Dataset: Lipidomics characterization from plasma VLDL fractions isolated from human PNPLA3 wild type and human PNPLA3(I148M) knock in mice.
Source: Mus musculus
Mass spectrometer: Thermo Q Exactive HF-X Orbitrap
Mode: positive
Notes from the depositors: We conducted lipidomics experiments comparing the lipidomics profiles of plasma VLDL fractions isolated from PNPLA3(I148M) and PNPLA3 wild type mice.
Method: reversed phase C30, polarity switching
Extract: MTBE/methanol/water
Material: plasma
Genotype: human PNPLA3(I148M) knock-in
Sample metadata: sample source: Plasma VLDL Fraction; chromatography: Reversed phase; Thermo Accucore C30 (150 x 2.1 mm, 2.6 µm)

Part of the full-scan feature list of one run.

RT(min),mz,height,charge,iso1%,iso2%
9.89,476.3068,1.0e5,-,-,-
9.98,293.1969,1.0e5,-,-,-
10.04,211.0927,1.2e5,-,-,-
10.04,760.6672,1.1e5,-,-,-
10.08,308.2432,1.3e5,-,-,-
10.08,302.2336,9.8e4,-,-,-
10.08,295.2128,9.7e4,-,-,-
10.14,786.6322,3.6e5,1,42,-
10.17,250.1296,9.5e4,-,-,-
10.19,271.1879,1.0e5,-,-,-
10.23,424.8968,1.0e5,-,-,-
10.25,674.6200,3.7e5,-,-,-
10.26,639.5827,1.9e5,-,-,-
10.26,528.4991,1.0e5,-,-,-
10.29,695.5492,9.8e4,-,-,-
10.30,745.6573,3.9e5,-,-,-
10.33,675.6238,1.9e5,-,-,-
10.35,638.6281,2.8e5,-,-,-
10.35,225.1961,9.4e4,-,-,-
10.36,283.2129,1.2e5,-,-,-
10.36,240.1706,9.5e4,-,-,-
10.38,265.1773,1.0e5,-,-,-
10.47,295.2128,1.1e5,-,-,-
10.50,494.4764,2.2e5,-,-,-
10.50,480.5508,1.1e5,-,-,-
10.51,746.6579,1.9e5,-,-,-
10.51,277.2019,1.1e5,-,-,-
10.53,487.3609,1.1e5,-,-,-
10.54,800.5920,1.2e5,-,-,-
10.54,295.2492,1.1e5,-,-,-
10.56,640.5863,1.1e5,-,-,-
10.58,270.1559,1.3e5,-,-,-
10.60,338.2174,1.0e5,-,-,-
10.60,553.3902,1.0e5,-,-,-
10.60,240.1706,9.4e4,-,-,-
10.61,531.4082,2.0e5,1,43,-
10.61,257.1607,1.5e5,-,-,-
10.66,701.5615,1.4e5,-,-,-
10.67,424.8968,9.6e4,-,-,-
10.70,226.0121,1.0e5,-,-,-
